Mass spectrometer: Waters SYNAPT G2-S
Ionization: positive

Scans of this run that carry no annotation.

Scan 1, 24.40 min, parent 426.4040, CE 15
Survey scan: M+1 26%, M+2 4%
426.4056,1000
398.6987,109
397.7189,170
381.4583,111
371.1230,201
369.7081,213
368.3156,94
368.2054,94
367.3430,117
350.1522,125
339.1403,98
322.2793,90
310.3289,199
309.3267,797
309.3032,104
308.3109,119
298.2327,90
262.1987,137
262.1694,98
240.2699,102
142.1302,92
118.0881,223

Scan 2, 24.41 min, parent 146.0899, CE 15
138.0225,1000
136.9804,913
136.0995,464
131.8535,391
120.9587,246
120.1203,504
108.0563,623
100.9709,319
99.9402,203
95.9511,232
94.0632,375
90.0914,333
88.9305,304
73.8949,217
68.9516,638
58.8949,739
58.0894,227
54.9502,246

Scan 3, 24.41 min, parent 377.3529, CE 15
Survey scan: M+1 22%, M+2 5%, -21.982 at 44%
377.3542,120
350.6931,75
350.1487,69
349.7016,107
347.1976,101
335.3034,71
322.2751,99
320.2779,68
320.1741,74
319.2871,144
319.2792,107
318.2817,1000
318.2729,274
317.6579,69
290.2845,111
273.0667,148
264.2641,132
183.0881,111
152.0721,76
148.0118,66
112.0774,85
107.0872,93

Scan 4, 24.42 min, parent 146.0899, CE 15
122.6533,200
102.9037,253
93.4822,168
74.0976,1000
64.3414,158
59.2147,158
53.7086,253

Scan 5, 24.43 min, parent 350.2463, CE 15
346.3198,312
346.0389,333
343.7242,285
337.2620,290
320.6839,730
311.8092,295
305.3705,354
300.1968,274
292.2693,272
291.2217,541
291.1691,1000
290.2470,939
266.2682,360
265.7859,333
251.1552,419
224.1268,271
208.0494,483
192.1210,392
171.8420,279
112.0158,274
107.0850,269
83.9051,682

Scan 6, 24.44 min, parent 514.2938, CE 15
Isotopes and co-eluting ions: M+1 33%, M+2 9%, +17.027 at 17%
514.3011,454
514.2905,767
490.0755,94
488.7220,128
464.3638,463
457.2225,202
456.3513,129
456.2310,218
455.2423,154
455.2222,1000
454.2344,193
437.2186,125
419.3019,91
405.2892,96
396.2806,115
384.8922,119
379.2860,156
353.6816,116
317.1891,135
295.2202,146
294.2176,368
193.0981,97

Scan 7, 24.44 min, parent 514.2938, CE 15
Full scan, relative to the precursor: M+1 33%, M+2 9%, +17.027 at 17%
514.2938,990
498.0948,107
465.3642,157
464.3611,221
457.3020,121
457.2269,123
456.2247,166
455.2380,234
455.2201,1000
454.2306,259
406.2890,152
335.1994,144
333.1458,115
294.2214,250
289.1908,107
261.1966,146
205.1375,110
178.0868,115
176.1452,115
173.0975,126
137.0741,165
112.0773,397

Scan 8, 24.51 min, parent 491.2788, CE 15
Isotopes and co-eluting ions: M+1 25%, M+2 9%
491.2802,446
461.7662,36
434.2128,78
434.2032,140
433.2113,313
432.2062,1000
414.1967,140
386.2033,106
385.1690,36
357.1392,37
313.0517,45
312.1849,47
295.1743,48
294.1695,190
276.1577,131
248.1626,53
237.1328,46
194.9632,36
191.1074,78
190.1234,62
163.1139,112
112.0758,69

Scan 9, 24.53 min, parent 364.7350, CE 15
335.6884,562
335.1976,755
330.1661,296
326.8721,315
324.1782,396
308.1577,607
307.1643,394
306.1626,1000
306.1532,894
306.1396,924
281.1852,469
267.1721,327
237.1392,281
194.1208,303
189.1047,458
180.1025,600
164.0710,358
154.1283,269
153.0033,346
134.9930,572
112.0781,362
91.0709,346

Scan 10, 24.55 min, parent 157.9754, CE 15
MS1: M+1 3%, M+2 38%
84.8451,1000
72.0333,405

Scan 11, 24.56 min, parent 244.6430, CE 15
232.1331,184
211.1479,280
206.1590,176
206.1167,536
191.0029,296
178.1106,336
173.0352,176
166.0847,704
164.0697,184
162.1218,352
162.1160,400
161.0965,240
154.8653,224
143.8787,1000
142.1380,192
139.0736,264
137.0240,176
133.1037,936
124.0739,352
124.0417,312
91.0564,368
87.0910,176

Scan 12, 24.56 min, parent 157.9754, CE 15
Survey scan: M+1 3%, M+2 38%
119.5282,1000

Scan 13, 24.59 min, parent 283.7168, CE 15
240.2256,355
227.1440,378
226.2523,578
226.1379,244
211.7769,400
206.1566,322
202.1287,533
200.1067,267
188.1412,244
188.1070,267
168.1205,344
165.1626,367
165.1131,244
160.8912,256
156.0967,300
153.1033,456
148.1184,1000
147.0551,276
136.0753,300
112.0792,549
112.0746,390
84.0467,411

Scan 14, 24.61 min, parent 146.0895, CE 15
138.1294,245
138.0041,363
136.1800,206
125.9803,382
118.8653,755
107.1038,147
98.1121,157
98.0386,157
91.0387,137
78.0432,314
76.0278,206
73.0034,1000
70.9514,186

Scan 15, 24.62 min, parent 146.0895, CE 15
99.8376,147
85.3854,1000

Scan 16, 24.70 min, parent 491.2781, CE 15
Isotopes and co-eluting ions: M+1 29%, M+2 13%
491.2782,472
434.2125,62
434.2000,103
433.2063,186
433.1984,55
432.2044,1000
415.1949,43
414.1932,67
389.1874,46
386.2070,71
297.1785,36
295.1791,98
295.1715,52
294.1772,70
294.1688,111
276.1558,34
266.1774,45
220.1352,35
191.1099,41
191.1033,53
163.1087,33
110.0978,32

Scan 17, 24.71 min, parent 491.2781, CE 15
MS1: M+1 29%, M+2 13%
491.2799,356
435.0534,39
434.2154,91
434.2020,142
433.2062,430
432.2045,1000
414.1943,53
386.1983,76
312.9839,52
312.1812,42
295.1738,72
294.1688,263
276.1608,55
276.0895,40
269.0826,44
266.1757,67
210.1152,83
191.1048,77
163.1123,39
153.1196,38
148.1203,65
121.1048,44

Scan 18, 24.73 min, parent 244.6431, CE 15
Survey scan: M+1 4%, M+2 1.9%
231.0035,413
227.2601,316
226.0904,349
224.0966,683
215.1076,508
189.8540,651
189.0567,410
188.1052,270
188.0938,1000
184.1017,508
183.8045,460
183.1206,281
180.1064,667
178.1236,317
172.0890,793
162.0916,683
161.0965,587
156.0702,381
124.0755,571
122.0662,778
120.0805,444
79.0544,587

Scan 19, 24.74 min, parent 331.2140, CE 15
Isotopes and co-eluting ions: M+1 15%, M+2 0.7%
316.1000,740
313.0498,511
301.6779,1000
272.1364,564
265.8030,855
254.1817,435
224.0975,645
204.8250,427
203.1230,511
201.9264,740
193.1361,550
189.0596,458
180.1202,794
157.1026,534
140.1039,687
138.0925,573
133.9548,840
112.0759,473
96.0827,466
88.9033,725
69.8810,458
69.0517,969

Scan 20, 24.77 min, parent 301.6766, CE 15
297.1991,354
284.9915,491
283.8779,526
273.1835,500
253.8678,414
250.7622,707
243.1218,854
240.2342,422
238.1081,854
225.1004,431
224.0994,942
198.0813,371
195.9815,586
191.0554,733
183.0607,569
172.1408,612
170.0854,396
169.8816,595
158.0216,362
109.0925,1000
108.0801,595
84.0461,655

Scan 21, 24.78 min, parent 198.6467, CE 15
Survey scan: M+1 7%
180.1400,1000
178.0852,524
170.9721,976
143.1168,976
102.1280,619
98.1273,333
95.0839,476

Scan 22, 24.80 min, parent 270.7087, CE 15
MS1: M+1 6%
267.1853,519
244.1712,444
227.8920,556
227.2263,796
224.1298,648
215.1076,444
207.1230,722
193.1333,648
190.0612,528
189.0614,528
187.1411,463
183.0479,898
180.1030,454
171.1036,463
162.0627,1000
160.9561,435
156.0709,481
141.9494,435
125.0718,537
110.0620,463
107.0848,602
60.0800,519

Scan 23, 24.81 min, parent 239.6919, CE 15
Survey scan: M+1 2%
224.0943,325
220.1010,364
216.2059,487
210.1614,364
206.0944,364
181.8066,338
178.0751,260
163.1393,526
151.0881,312
145.1257,383
143.1173,253
137.0735,273
133.0769,240
125.0664,435
124.0955,266
122.9585,383
115.0570,260
112.0762,1000
106.0662,468
94.0311,396
93.0695,253
77.0405,253

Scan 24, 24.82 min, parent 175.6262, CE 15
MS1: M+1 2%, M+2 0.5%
164.0737,1000
148.0720,252
133.1036,398
95.0875,398
93.0695,495

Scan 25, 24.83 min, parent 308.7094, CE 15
303.1743,323
279.1754,1000
278.6957,465
277.1497,590
267.1754,417
251.1332,415
250.1276,362
249.1602,331
249.1202,520
248.1871,433
229.1124,449
220.9584,433
217.1319,401
217.0932,283
196.1315,520
194.1192,630
179.9403,299
165.0800,291
152.1098,756
137.0746,291
78.9842,432
70.0676,701

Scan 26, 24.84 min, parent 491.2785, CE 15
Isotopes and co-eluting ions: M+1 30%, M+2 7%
491.2760,217
434.2158,43
434.2076,72
433.2058,293
432.2064,1000
429.7286,44
415.2014,48
402.3089,36
386.1982,91
312.1804,39
306.2502,62
294.1721,238
276.1573,68
267.1760,42
266.1779,55
231.1658,41
173.0973,34
163.1129,46
162.1281,48
147.1214,36
117.0761,38
104.0328,45

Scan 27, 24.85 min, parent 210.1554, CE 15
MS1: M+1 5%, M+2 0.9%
201.8021,447
182.0833,329
179.0830,645
164.0701,1000
152.0827,237
126.0909,316
125.1056,314
117.1423,487
110.1293,303

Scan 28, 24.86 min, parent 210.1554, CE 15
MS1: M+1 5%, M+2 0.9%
191.0564,820
166.0704,1000
163.1203,564
125.0991,590

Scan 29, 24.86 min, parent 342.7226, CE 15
313.6835,310
313.1923,249
313.1813,320
285.7428,280
283.1618,345
271.8088,1000
270.0623,254
263.7297,233
259.2519,216
255.8085,302
254.2100,207
247.1311,323
238.1593,289
230.1215,267
224.0979,539
221.7737,267
189.0542,203
189.0446,263
171.1622,582
164.1375,297
151.0932,233
101.9814,315

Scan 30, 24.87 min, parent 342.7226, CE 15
322.8073,667
315.1876,519
313.6776,716
312.6719,605
305.2255,531
292.8218,568
291.0706,605
285.0526,654
267.0421,531
262.2907,457
255.0637,481
245.2017,667
227.1379,568
224.0959,617
179.1887,605
160.9840,1000
138.0910,741
135.1743,444
133.0144,519
120.1106,494
117.1399,432
108.0787,494
